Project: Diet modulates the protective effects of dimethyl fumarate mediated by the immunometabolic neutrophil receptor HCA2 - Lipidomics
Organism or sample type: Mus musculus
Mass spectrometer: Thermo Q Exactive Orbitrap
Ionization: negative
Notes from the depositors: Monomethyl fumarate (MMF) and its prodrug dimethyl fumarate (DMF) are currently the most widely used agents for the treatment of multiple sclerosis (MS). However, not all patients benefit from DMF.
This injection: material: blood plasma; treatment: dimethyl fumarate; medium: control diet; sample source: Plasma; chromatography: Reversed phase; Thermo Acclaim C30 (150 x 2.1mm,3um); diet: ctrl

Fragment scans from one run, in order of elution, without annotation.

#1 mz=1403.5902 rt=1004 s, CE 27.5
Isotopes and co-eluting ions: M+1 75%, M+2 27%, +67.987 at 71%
mz[112.9873]=100 mz[180.9742]=20 mz[248.9612]=85 mz[250.1673]=18 mz[316.9493]=22 mz[523.8644]=14 mz[680.6089]=16 mz[982.6592]=16

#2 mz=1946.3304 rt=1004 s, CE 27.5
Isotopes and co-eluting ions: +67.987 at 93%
mz[138.8826]=19 mz[155.4027]=20 mz[162.9268]=24 mz[170.8007]=22 mz[180.9743]=49 mz[181.9015]=23 mz[248.9616]=100 mz[261.2336]=30 mz[322.9766]=33 mz[698.3800]=40 mz[799.6716]=93 mz[957.8799]=44

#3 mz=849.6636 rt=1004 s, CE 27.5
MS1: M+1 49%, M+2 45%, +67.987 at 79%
mz[78.9595]=9 mz[81.8845]=7 mz[91.9739]=42 mz[167.8208]=8 mz[168.0444]=28 mz[274.1474]=8 mz[483.9284]=10 mz[799.6722]=100

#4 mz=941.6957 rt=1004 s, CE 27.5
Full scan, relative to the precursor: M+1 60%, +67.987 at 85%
mz[91.9728]=46 mz[91.9791]=29 mz[127.0026]=100 mz[182.1931]=15 mz[475.6545]=14 mz[799.6726]=22

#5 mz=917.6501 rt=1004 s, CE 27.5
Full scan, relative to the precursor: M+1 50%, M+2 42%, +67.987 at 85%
mz[91.9726]=39 mz[91.9787]=30 mz[102.9580]=100 mz[181.8690]=12 mz[260.0943]=14 mz[267.2545]=18 mz[700.0563]=14 mz[799.6674]=25

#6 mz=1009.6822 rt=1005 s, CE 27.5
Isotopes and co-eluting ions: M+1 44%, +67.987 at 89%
mz[90.0164]=18 mz[91.9735]=97 mz[91.9799]=42 mz[112.9873]=100 mz[124.0120]=20 mz[127.0027]=76 mz[363.2685]=23 mz[483.2931]=23 mz[717.0728]=23 mz[799.6681]=36 mz[931.9500]=30

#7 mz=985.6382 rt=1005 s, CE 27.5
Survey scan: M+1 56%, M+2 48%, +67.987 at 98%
mz[77.8884]=12 mz[91.9726]=44 mz[91.9788]=29 mz[102.9582]=100 mz[199.7667]=13 mz[375.0862]=15 mz[461.7763]=15 mz[537.5582]=15 mz[799.6761]=23

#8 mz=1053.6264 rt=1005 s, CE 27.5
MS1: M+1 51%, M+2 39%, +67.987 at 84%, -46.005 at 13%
mz[91.9735]=60 mz[102.9580]=100 mz[110.1069]=12 mz[126.9782]=13 mz[543.8649]=16 mz[934.9410]=14

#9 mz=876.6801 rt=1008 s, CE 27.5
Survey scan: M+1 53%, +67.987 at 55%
mz[61.9882]=100 mz[91.9758]=55 mz[303.2334]=40 mz[493.6564]=12 mz[557.0827]=13

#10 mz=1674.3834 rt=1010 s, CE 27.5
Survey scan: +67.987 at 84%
mz[158.7917]=7 mz[168.0434]=8 mz[181.6088]=8 mz[185.1983]=8 mz[216.9147]=8 mz[256.6611]=8 mz[340.9540]=11 mz[372.8640]=11 mz[492.7840]=11 mz[539.4022]=12 mz[799.6705]=100 mz[800.6731]=73 mz[805.7523]=13 mz[839.8901]=11

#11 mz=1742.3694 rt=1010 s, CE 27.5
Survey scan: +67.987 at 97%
mz[136.8470]=19 mz[157.0689]=22 mz[161.0440]=18 mz[190.1417]=24 mz[209.1896]=26 mz[243.3691]=29 mz[247.2590]=26 mz[266.6253]=26 mz[376.9298]=34 mz[525.2882]=36 mz[799.6778]=100 mz[800.6727]=74 mz[842.7056]=34

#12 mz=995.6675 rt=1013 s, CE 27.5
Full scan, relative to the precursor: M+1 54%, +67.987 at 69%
mz[91.9778]=5 mz[112.9872]=100 mz[799.6678]=20

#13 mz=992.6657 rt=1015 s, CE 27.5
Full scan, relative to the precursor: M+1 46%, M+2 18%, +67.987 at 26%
mz[75.9642]=15 mz[91.9732]=81 mz[112.9873]=100 mz[168.9408]=19 mz[470.6871]=23

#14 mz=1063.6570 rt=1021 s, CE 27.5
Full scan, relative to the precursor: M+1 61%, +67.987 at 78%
mz[91.9727]=21 mz[91.9790]=10 mz[112.9872]=100 mz[180.9746]=11 mz[489.1398]=6 mz[538.4988]=7 mz[791.4402]=6 mz[919.5443]=6

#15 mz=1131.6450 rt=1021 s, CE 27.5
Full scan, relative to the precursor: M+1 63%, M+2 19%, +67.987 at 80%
mz[91.9731]=17 mz[91.9785]=14 mz[107.9162]=8 mz[112.9871]=100 mz[128.1455]=7 mz[180.9744]=20 mz[248.9610]=24 mz[523.4618]=8 mz[587.5473]=8

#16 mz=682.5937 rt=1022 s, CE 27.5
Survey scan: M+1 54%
mz[91.9743]=100 mz[164.4784]=20 mz[179.3548]=21 mz[186.8079]=21 mz[229.8880]=25

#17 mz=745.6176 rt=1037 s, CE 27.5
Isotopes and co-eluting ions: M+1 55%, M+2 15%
mz[82.8502]=6 mz[91.9725]=1 mz[745.6155]=100

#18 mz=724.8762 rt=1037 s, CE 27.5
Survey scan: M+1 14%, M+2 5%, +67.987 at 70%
mz[84.1433]=30 mz[90.2981]=26 mz[91.2588]=26 mz[91.9769]=100 mz[124.8230]=28 mz[150.0494]=31 mz[153.5145]=30 mz[204.2598]=30 mz[279.3609]=33 mz[481.6073]=39

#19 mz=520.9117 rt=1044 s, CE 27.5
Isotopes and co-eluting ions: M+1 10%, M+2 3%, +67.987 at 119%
mz[91.9744]=100 mz[159.8162]=33 mz[161.0270]=35 mz[174.9960]=38 mz[244.7271]=38 mz[289.3353]=36 mz[301.8662]=37 mz[443.1696]=46

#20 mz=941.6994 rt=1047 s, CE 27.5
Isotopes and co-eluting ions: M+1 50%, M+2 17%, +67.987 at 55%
mz[65.9993]=12 mz[74.8980]=12 mz[91.9745]=73 mz[112.9873]=100 mz[176.1856]=14 mz[218.9680]=13 mz[221.2642]=12 mz[463.8725]=16 mz[788.5905]=16 mz[813.6881]=23 mz[829.4802]=15

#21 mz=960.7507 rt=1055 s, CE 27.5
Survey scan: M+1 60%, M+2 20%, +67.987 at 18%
mz[91.9725]=9 mz[91.9788]=12 mz[259.2426]=8 mz[303.2332]=100 mz[356.7127]=5 mz[674.5183]=8 mz[960.7558]=13

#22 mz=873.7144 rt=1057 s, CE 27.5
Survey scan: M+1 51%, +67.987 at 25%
mz[78.9593]=13 mz[91.9769]=23 mz[168.0440]=44 mz[182.8815]=8 mz[254.7618]=7 mz[262.0330]=7 mz[364.9213]=8 mz[621.1801]=7 mz[709.4989]=7 mz[813.6865]=100

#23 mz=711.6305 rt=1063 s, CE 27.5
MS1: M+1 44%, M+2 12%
mz[61.9883]=100 mz[62.9327]=21 mz[91.9738]=74 mz[592.3813]=23

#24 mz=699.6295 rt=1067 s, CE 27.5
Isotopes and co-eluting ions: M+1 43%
mz[61.9885]=100 mz[91.9728]=34 mz[428.4854]=25 mz[616.6683]=24

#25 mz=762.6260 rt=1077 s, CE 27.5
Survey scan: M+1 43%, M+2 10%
mz[57.0641]=22 mz[65.9851]=27 mz[91.9752]=100 mz[112.9873]=85 mz[135.9724]=26 mz[141.9594]=33 mz[142.8564]=25 mz[153.8751]=29

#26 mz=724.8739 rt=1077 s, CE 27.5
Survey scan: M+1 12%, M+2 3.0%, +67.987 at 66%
mz[58.9747]=28 mz[76.0823]=34 mz[91.9727]=100 mz[91.9790]=58 mz[112.9868]=53 mz[136.1290]=33 mz[138.8394]=33 mz[248.9612]=36 mz[275.0918]=44 mz[375.0587]=37 mz[408.8649]=47 mz[704.6693]=38 mz[719.7422]=43

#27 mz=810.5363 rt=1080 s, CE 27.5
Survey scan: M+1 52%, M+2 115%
mz[67.0679]=29 mz[91.9779]=100 mz[116.9086]=66 mz[160.2000]=29

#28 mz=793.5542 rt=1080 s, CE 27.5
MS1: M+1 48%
mz[91.9765]=100 mz[103.9217]=34 mz[123.9489]=28 mz[154.1780]=29 mz[311.8369]=25 mz[332.2068]=29

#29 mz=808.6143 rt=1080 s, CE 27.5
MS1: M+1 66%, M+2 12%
mz[62.9957]=36 mz[91.9724]=100 mz[91.9784]=65 mz[115.9215]=47 mz[116.8921]=39 mz[779.8248]=48

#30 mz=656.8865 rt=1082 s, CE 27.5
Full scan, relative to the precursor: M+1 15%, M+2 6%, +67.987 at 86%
mz[60.3112]=26 mz[68.8710]=24 mz[91.9751]=100 mz[118.2336]=29 mz[143.6283]=33 mz[218.5577]=28 mz[259.8648]=33 mz[546.7618]=34
